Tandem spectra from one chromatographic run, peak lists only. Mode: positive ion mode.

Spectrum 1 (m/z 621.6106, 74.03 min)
very strong [> 70 %] | 621.6074
strong [30–70 %] | 95.0844
medium [10–30 %] | 97.1001, 109.1001, 99.1157, 239.2337, 111.1156, 123.1152, 433.1489, 133.0835, 113.1310
weak [≤ 10 %] | 297.2785, 151.1467, 127.1470, 529.0673, 179.1536, 381.4688, 247.9467, 108.0978, 437.8090, 104.0692, 118.8486, 94.9700

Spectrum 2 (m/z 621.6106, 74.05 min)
very strong [> 70 %] | 565.4039, 604.4486, 281.3002
strong [30–70 %] | 169.1894, 603.6172, 561.3442, 433.2803, 295.1203
medium [10–30 %] | 461.5377, 508.3836, 390.4454, 592.3237, 506.2090, 581.4761, 577.4826, 392.4677, 249.2959, 377.0705, 439.2850, 428.5222, 353.4311, 363.2054, 252.8671, 567.5555, 495.3271, 337.2933, 563.5552, 197.2076

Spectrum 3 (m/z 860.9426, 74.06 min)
very strong [> 70 %] | 842.9845, 184.1288
strong [30–70 %] | 843.6965, 776.5792, 772.8540
medium [10–30 %] | 817.2234, 800.8601, 851.4042, 561.5634, 578.3596, 852.0720, 491.4636, 764.5380, 758.3236, 609.4734, 484.3876, 821.8955, 794.8079, 608.4260, 742.0167, 743.7209, 653.9665, 342.1967, 604.7678, 678.5729, 607.4464, 610.4677, 816.5646

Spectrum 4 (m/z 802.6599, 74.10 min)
very strong [> 70 %] | 183.9554
medium [10–30 %] | 784.8010
weak [≤ 10 %] | 781.5435, 774.7542, 184.7933, 743.6067, 529.4589, 703.9362, 566.5344, 556.4431, 675.7004, 670.5298, 689.6954, 702.0157, 678.7701, 661.6981, 428.3537

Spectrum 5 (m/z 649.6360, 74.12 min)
very strong [> 70 %] | 649.6392
strong [30–70 %] | 97.1000, 95.0845, 109.0999
medium [10–30 %] | 111.1152, 123.1149, 137.1319
weak [≤ 10 %] | 113.1307, 297.2774, 643.5444, 306.2693, 271.0882, 170.1377, 598.0979, 100.9982, 323.7898, 209.0926, 414.8427, 94.8803, 196.1551, 297.9937, 344.3595, 206.9459

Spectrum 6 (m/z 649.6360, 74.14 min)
very strong [> 70 %] | 631.5244
strong [30–70 %] | 632.6416, 593.6411
medium [10–30 %] | 621.8420, 533.7936, 442.3824, 617.4955, 620.5581, 393.4320, 515.3670, 561.4886, 280.9894, 603.7803, 523.6386, 589.6159, 588.8519, 517.5609, 309.2773, 591.1072, 287.2183, 596.5558, 481.4298, 465.5067, 253.1628, 225.2473, 556.5992, 548.7072, 480.5662

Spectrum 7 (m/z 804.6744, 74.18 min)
very strong [> 70 %] | 184.0170
weak [≤ 10 %] | 786.7743, 787.6924, 566.4479, 591.4218, 744.5900, 692.6906, 185.0051, 588.4537, 663.5679, 300.3309, 605.5156, 646.5160, 559.4475, 669.7051

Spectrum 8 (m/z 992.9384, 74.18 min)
very strong [> 70 %] | 693.6572, 578.5143, 692.6527, 719.6732, 640.9681
strong [30–70 %] | 398.9896, 718.6680, 400.9913, 579.5165, 622.9580, 95.0844, 691.6456, 109.0999, 577.5092, 97.1001
medium [10–30 %] | 607.5487, 399.9905, 606.5428, 265.2491, 123.1153, 111.1155, 314.8980, 316.8989, 690.6362, 816.9858, 135.1147, 266.2515, 137.1307

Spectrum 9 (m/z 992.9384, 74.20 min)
very strong [> 70 %] | 578.6027, 693.7171, 692.7739, 719.7195, 718.7841, 691.7996
strong [30–70 %] | 579.6676, 577.6223, 607.6729, 975.8593
medium [10–30 %] | 690.8295, 606.6943, 974.5369, 663.6693, 717.8745, 605.6991, 720.8175, 665.6289
weak [≤ 10 %] | 593.7102, 664.7545, 550.6086, 709.7407, 932.8228, 635.6774, 711.6985, 580.6733, 922.0958, 948.7255

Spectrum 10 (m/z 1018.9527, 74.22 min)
very strong [> 70 %] | 719.6727
strong [30–70 %] | 718.6700, 604.5297, 605.5331
medium [10–30 %] | 95.0845, 717.6636, 109.1001, 390.0302, 603.5245, 123.1153, 97.1002, 266.2525, 135.1147, 265.2497, 745.6881, 121.0994, 721.6922, 135.0787, 716.6486, 111.1159
weak [≤ 10 %] | 633.5641, 137.1302, 149.1300, 693.6590, 247.2382, 720.6858, 632.5558, 691.6537

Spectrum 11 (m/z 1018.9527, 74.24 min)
very strong [> 70 %] | 719.7222, 718.7494
strong [30–70 %] | 604.7166, 605.6514, 717.7996, 1001.0881
medium [10–30 %] | 603.6412, 721.8462, 1002.1417, 693.8462, 720.8431, 1000.2272, 747.8549, 959.7253, 958.9675, 691.7435, 717.1284, 632.6665, 607.7257
weak [≤ 10 %] | 745.0334, 745.7645, 633.7152, 692.7966, 986.9091, 426.0097, 689.7450, 390.0869, 932.3300

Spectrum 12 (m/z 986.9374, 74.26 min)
very strong [> 70 %] | 968.8445, 687.7516
strong [30–70 %] | 969.7913, 926.8168, 423.9561
medium [10–30 %] | 943.7894, 389.0362, 603.6924, 950.0702, 875.0734, 575.6573, 665.7562, 759.5189, 978.7682, 702.4977, 954.8873, 527.5034, 952.2305, 942.8661, 685.9067, 982.4589, 523.9836, 874.4027, 701.6700, 844.0457, 688.6985, 601.6908, 605.6305

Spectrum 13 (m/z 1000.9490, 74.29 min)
very strong [> 70 %] | 184.0707
strong [30–70 %] | 390.0302, 389.0289, 388.0249
medium [10–30 %] | 941.0334, 777.1804, 405.2836, 802.6617, 205.9629, 486.8113, 626.1456, 272.9696, 141.8541, 558.9846, 610.1672, 632.2012, 639.2723

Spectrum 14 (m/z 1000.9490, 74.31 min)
very strong [> 70 %] | 983.8947
strong [30–70 %] | 982.6091, 701.8435
medium [10–30 %] | 941.0311, 650.9907, 617.8971, 965.9882, 960.3744, 972.5447
weak [≤ 10 %] | 691.9460, 912.1382, 713.6226, 673.7362, 922.9612, 424.0721, 966.9030, 985.1785, 651.9403, 961.1819, 755.7708, 959.1307, 388.1817, 867.6392, 943.8618, 433.3149, 620.1526, 727.9333, 730.8196

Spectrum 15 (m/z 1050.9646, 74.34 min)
very strong [> 70 %] | 1033.1434
strong [30–70 %] | 1008.1807, 1007.2257, 1005.2599, 1009.0979
medium [10–30 %] | 1023.2751, 841.8942, 1010.4128, 1014.0367, 756.8240, 1016.2142, 1034.2671, 957.6428, 907.0588, 1015.0322, 991.3086, 1021.9794, 930.4636, 896.0337, 744.7451, 993.1272, 1013.1816, 640.4622, 981.4675, 715.7054, 870.6447, 1049.0371, 514.2372

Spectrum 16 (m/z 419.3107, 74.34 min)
very strong [> 70 %] | 149.0213
medium [10–30 %] | 419.3162, 135.0785
weak [≤ 10 %] | 109.1000, 123.1151, 95.0841, 111.0907, 121.0987, 117.0681, 401.2496, 109.9891, 114.9427, 355.7534, 97.0998, 154.8573

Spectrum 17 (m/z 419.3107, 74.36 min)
very strong [> 70 %] | 275.0934
strong [30–70 %] | 127.0800, 293.1392, 401.3404
medium [10–30 %] | 149.0312, 402.2448
weak [≤ 10 %] | 85.1219, 359.2259, 309.2364, 363.2533, 361.2726, 383.2418, 360.2666, 261.1728, 375.3705, 289.2078, 373.4209, 193.1411, 141.1748, 167.1765, 410.3120, 378.3828, 321.3523, 326.7278, 279.2150, 246.8380, 307.3161, 411.0209

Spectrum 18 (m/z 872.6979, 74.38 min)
very strong [> 70 %] | 183.9828
medium [10–30 %] | 855.8812, 854.9094, 599.6307
weak [≤ 10 %] | 830.7278, 837.9384, 575.6187, 813.2944, 533.6195, 857.0715, 844.0726, 548.4802, 810.1357, 854.1862, 760.8789, 478.3617, 535.7753, 490.2885, 687.7426, 799.1008, 674.5460, 492.4852, 837.0944, 802.6267, 339.3138, 851.3317, 386.3381, 604.7812

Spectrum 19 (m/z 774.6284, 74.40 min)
very strong [> 70 %] | 184.0452
weak [≤ 10 %] | 756.7220, 185.0638, 757.7185, 765.2322, 731.6066, 754.9219, 729.5138, 166.0857, 510.3626, 219.1621, 591.6892, 754.1229, 689.9301, 547.2386

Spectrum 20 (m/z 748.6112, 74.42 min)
very strong [> 70 %] | 184.0447
medium [10–30 %] | 730.0334
weak [≤ 10 %] | 730.7614, 185.0551, 718.8499, 724.9388, 364.3740, 690.6733, 725.8942, 607.7275, 677.5657, 674.1211, 720.1692, 385.2625, 186.1447, 492.5519, 630.5928, 549.4861, 720.9520, 596.1414, 609.7023, 688.2559, 739.6464, 731.5656, 591.4310, 638.6269, 520.6465, 689.1049

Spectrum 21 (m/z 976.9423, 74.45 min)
very strong [> 70 %] | 960.0061
strong [30–70 %] | 703.8552, 676.8051, 958.7856, 677.8291
medium [10–30 %] | 675.7631, 916.8829, 679.8123, 702.8649, 834.3933, 944.9937, 593.6342, 623.7466, 702.0330
weak [≤ 10 %] | 789.1119, 647.7747, 649.6853, 511.9154, 564.4560, 410.4593, 972.8156, 791.1038, 620.7785, 940.1489, 960.8540, 591.7308, 622.5656, 635.6349

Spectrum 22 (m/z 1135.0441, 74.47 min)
very strong [> 70 %] | 1116.8862
medium [10–30 %] | 861.9084, 1009.4539, 726.7334, 502.1533, 1086.2100, 1008.1372, 1082.5847, 1085.0021
weak [≤ 10 %] | 1098.2058, 1108.7307, 321.2639, 678.9360, 1133.1816, 1073.4089, 664.7929, 1005.2904, 328.8219, 761.4966, 1118.5371, 705.5146, 606.8057

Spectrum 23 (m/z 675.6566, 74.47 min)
very strong [> 70 %] | 97.1001
strong [30–70 %] | 111.1155, 95.0844
medium [10–30 %] | 109.0999, 675.6596, 123.1154, 125.1309, 121.0996
weak [≤ 10 %] | 135.1152, 265.2485, 137.1307, 107.0843, 149.1300, 99.1156, 151.1460, 93.0687, 163.1458, 165.1604, 184.0714, 247.2369, 113.1310, 139.1462, 323.2888, 205.1923, 349.3423, 325.3064, 125.0946, 177.1626

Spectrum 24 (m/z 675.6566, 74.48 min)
very strong [> 70 %] | 657.6471
strong [30–70 %] | 391.4834, 617.4001
medium [10–30 %] | 658.5381, 643.5383, 281.3104, 289.3225, 629.5031, 401.9440, 309.3430, 405.4692, 197.2282, 545.4135, 335.3409, 183.1598, 401.2918, 375.3719, 337.4096, 433.4367, 211.2391, 169.0681, 435.4476, 639.5681, 601.6306
weak [≤ 10 %] | 425.4915, 616.1793, 393.4085, 163.0933

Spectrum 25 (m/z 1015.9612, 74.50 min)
very strong [> 70 %] | 997.8120, 716.6381
strong [30–70 %] | 604.6758, 453.0568, 999.0172
medium [10–30 %] | 954.9426, 852.7103, 955.8634, 957.1422, 689.7475, 919.7756, 425.9977, 981.0387, 932.1877, 390.0587, 980.1636, 972.5071, 923.3418, 855.9812, 489.1689
weak [≤ 10 %] | 978.1962, 990.4110, 701.1091, 738.2246, 669.8799, 986.1267, 389.1884, 850.7468

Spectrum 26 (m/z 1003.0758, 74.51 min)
very strong [> 70 %] | 986.0389
strong [30–70 %] | 968.1383
medium [10–30 %] | 985.0166
weak [≤ 10 %] | 942.8800, 426.0585, 949.9807, 981.2068, 677.8652, 607.6334, 591.8151, 984.2181, 891.9739, 699.6356, 702.7804, 701.8014, 979.4719, 810.6532, 874.9077, 676.6807, 646.6561, 932.8837, 483.4030, 579.6169, 589.7393, 969.0646, 613.7343, 330.0466, 703.6449

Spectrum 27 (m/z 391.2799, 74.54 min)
very strong [> 70 %] | 279.1143, 148.9567
medium [10–30 %] | 261.0032, 113.0405, 166.9626
weak [≤ 10 %] | 71.0535, 373.2253, 331.1949, 374.2813, 278.0921

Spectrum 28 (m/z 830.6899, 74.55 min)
very strong [> 70 %] | 183.9798
weak [≤ 10 %] | 812.6304, 689.5120, 185.0864, 814.0471, 592.5851, 647.7413

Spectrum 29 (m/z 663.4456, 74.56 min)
very strong [> 70 %] | 607.4169
medium [10–30 %] | 551.3176
weak [≤ 10 %] | 645.5305

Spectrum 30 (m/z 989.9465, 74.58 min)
very strong [> 70 %] | 973.1699
strong [30–70 %] | 972.0656, 690.8307, 929.9980, 715.7435
medium [10–30 %] | 973.9457, 955.4585, 689.7352, 390.1321, 877.8972, 578.4799, 852.7852, 426.0401, 485.5768, 951.6431, 425.0925, 604.5927, 677.5961, 577.8397, 931.9510, 920.0326, 879.3101, 706.8785
weak [≤ 10 %] | 427.1363, 716.9756, 687.3973, 632.8380, 961.9678

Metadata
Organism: Homo sapiens
Mass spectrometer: LTQ Orbitrap Velos
Treatment: pandemic H1N1 influenza virus (Cal04)
Method: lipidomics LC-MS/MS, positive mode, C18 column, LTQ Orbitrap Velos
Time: 7 h
Material: cultured lung cells, lipid extract
Strain: Calu-3
Extract: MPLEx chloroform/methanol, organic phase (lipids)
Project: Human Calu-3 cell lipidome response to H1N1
